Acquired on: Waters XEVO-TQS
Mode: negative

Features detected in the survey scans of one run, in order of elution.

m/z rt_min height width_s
340.713 7.92 3.2e6 16
230.576 7.95 4.4e6 20
267.524 7.95 3.9e6 24
316.381 7.95 3.2e6 47
340.008 7.99 5.4e6 22
232.305 7.99 5.3e6 8
223.404 7.99 4.1e6 94
244.407 7.99 3.6e6 57
254.013 7.99 3.3e6 10
246.328 8.02 4.6e6 53
246.393 8.02 4.3e6 71
226.285 8.02 4.1e6 92
253.500 8.02 3.8e6 8
280.715 8.05 7.6e6 8
230.512 8.05 5.0e6 29
223.340 8.05 4.3e6 12
246.521 8.09 5.6e6 59
283.596 8.09 5.2e6 35
403.782 8.12 1.2e7 16
283.084 8.12 7.8e6 14
247.097 8.12 6.8e6 39
226.349 8.12 6.3e6 51
133.301 8.16 1.0e7 12
158.341 8.16 1.0e7 10
226.862 8.16 9.7e6 84
244.792 8.16 7.3e6 67
269.573 8.16 6.4e6 35
283.660 8.16 5.3e6 12
135.287 8.19 1.1e7 12
212.710 8.19 1.1e7 45
316.509 8.19 7.5e6 20
246.841 8.19 7.5e6 77
212.582 8.19 7.2e6 37
179.474 8.19 7.0e6 14
313.371 8.19 6.8e6 45
247.033 8.19 6.6e6 57
246.649 8.19 6.5e6 71
182.996 8.19 6.2e6 12
244.600 8.19 5.5e6 35
136.504 8.22 1.2e7 12
316.573 8.22 9.0e6 14
183.060 8.22 8.4e6 41
223.916 8.22 7.9e6 22
244.728 8.22 7.4e6 37
316.957 8.22 7.0e6 12
316.637 8.22 6.8e6 20
182.932 8.22 6.8e6 37
316.445 8.22 6.4e6 22
223.468 8.22 5.1e6 39
248.314 8.26 1.2e7 37
249.978 8.26 1.2e7 53
213.030 8.26 1.1e7 49
226.798 8.26 1.1e7 65
212.646 8.26 1.1e7 39
476.965 8.26 1.0e7 10
250.107 8.26 1.0e7 24
212.902 8.26 9.7e6 43
226.926 8.26 9.4e6 41
213.350 8.26 8.3e6 18
250.235 8.26 8.1e6 22
181.395 8.26 8.1e6 12
178.257 8.26 8.1e6 16
248.378 8.26 7.0e6 22
182.612 8.26 6.9e6 16
316.765 8.26 6.9e6 39
223.980 8.26 6.8e6 37
182.804 8.26 6.6e6 45
183.124 8.26 6.3e6 18
224.108 8.26 6.1e6 33
249.786 8.29 1.2e7 47
180.307 8.29 1.2e7 31
212.774 8.29 9.7e6 43
250.043 8.29 9.4e6 27
182.868 8.29 9.4e6 22
316.701 8.29 7.5e6 39
246.713 8.29 7.3e6 29
316.829 8.29 7.1e6 37
147.262 8.29 6.8e6 20
146.494 8.29 6.7e6 39
247.225 8.29 6.2e6 47
249.850 8.33 1.1e7 53
224.300 8.33 7.8e6 35
223.788 8.33 6.1e6 24
249.530 8.36 1.0e7 33
223.596 8.36 7.6e6 24
226.606 8.43 1.0e7 49
247.289 8.43 9.9e6 33
249.466 8.43 8.6e6 27
226.670 8.46 8.6e6 75
347.628 8.50 1.2e7 22
132.341 8.50 1.2e7 49
234.674 8.50 1.1e7 18
226.734 8.50 1.1e7 67
224.492 8.50 1.1e7 96
234.930 8.50 1.1e7 49
249.658 8.50 9.1e6 53
234.738 8.50 8.7e6 61
460.958 8.53 1.2e7 20
137.208 8.53 1.2e7 8
833.249 8.53 1.2e7 49
224.364 8.53 1.1e7 84
159.878 8.53 1.1e7 75
226.990 8.53 1.1e7 57
224.428 8.53 1.0e7 73
159.558 8.53 1.0e7 12
833.057 8.53 9.9e6 51
160.006 8.53 9.8e6 57
340.841 8.56 1.2e7 18
340.905 8.56 1.2e7 16
213.286 8.56 1.1e7 35
249.594 8.56 1.0e7 51
213.094 8.56 1.0e7 73
250.171 8.56 1.0e7 35
340.969 8.56 1.0e7 16
225.261 8.56 8.8e6 12
213.158 8.56 8.8e6 53
213.222 8.56 8.7e6 67
224.749 8.60 1.2e7 124
159.622 8.60 1.2e7 47
159.942 8.60 1.2e7 20
157.317 8.60 1.2e7 37
136.696 8.60 1.2e7 39
179.410 8.60 1.2e7 8
156.356 8.60 1.1e7 10
253.564 8.60 1.0e7 41
169.548 8.60 1.0e7 10
160.070 8.60 9.6e6 39
249.722 8.60 9.4e6 53
146.686 8.63 1.2e7 65
232.561 8.63 1.0e7 41
257.663 8.63 1.0e7 59
833.185 8.63 1.0e7 45
254.013 8.63 9.6e6 39
833.313 8.63 9.4e6 20
833.505 8.63 8.8e6 22
257.727 8.67 1.2e7 41
832.993 8.67 1.1e7 57
253.628 8.67 1.1e7 59
253.757 8.70 1.1e7 37
253.949 8.73 9.7e6 35
255.165 8.73 9.5e6 16
257.342 8.77 1.0e7 14
257.535 8.77 9.7e6 14
257.919 8.80 1.0e7 29
410.185 8.84 7.8e6 27
327.458 8.87 1.2e7 22
257.791 8.87 1.1e7 53
298.004 8.87 1.1e7 20
691.891 8.87 1.0e7 24
257.406 8.87 1.0e7 24
849.702 8.87 8.7e6 16
692.532 8.87 8.7e6 31
147.262 8.90 1.2e7 20
692.211 8.90 1.2e7 41
146.558 8.90 1.2e7 43
327.522 8.90 1.1e7 18
158.341 8.90 1.1e7 8
179.410 8.90 1.1e7 8
247.289 8.90 1.0e7 41
341.289 8.90 1.0e7 22
298.196 8.90 1.0e7 39
159.558 8.90 1.0e7 16
692.019 8.90 9.8e6 35
393.025 8.90 9.3e6 27
691.955 8.90 9.2e6 29
845.989 8.90 8.4e6 22
846.693 8.90 8.3e6 27
133.237 8.94 1.2e7 12
340.841 8.94 1.2e7 14
691.059 8.94 1.2e7 27
832.929 8.94 1.2e7 45
310.426 8.94 1.1e7 37
845.925 8.94 1.1e7 22
340.969 8.94 1.1e7 10
157.317 8.94 1.1e7 27
691.187 8.94 1.1e7 33
691.827 8.94 1.1e7 33
845.221 8.94 1.1e7 41
846.181 8.94 1.1e7 33
298.068 8.94 1.1e7 33
253.500 8.94 1.0e7 35
691.763 8.94 1.0e7 35
849.574 8.94 1.0e7 27
692.468 8.94 9.9e6 35
846.501 8.94 9.8e6 31
341.161 8.94 9.3e6 16
146.494 8.94 9.2e6 27
409.864 8.94 9.1e6 24
393.345 8.94 8.9e6 18
849.638 8.94 8.9e6 37
393.217 8.94 8.9e6 29
692.852 8.94 8.6e6 16
849.766 8.94 8.5e6 16
393.281 8.94 8.4e6 27
848.742 8.94 8.4e6 27
341.225 8.94 8.2e6 29
227.054 8.94 8.2e6 29
849.510 8.94 8.1e6 33
246.777 8.94 8.0e6 14
212.966 8.94 8.0e6 37
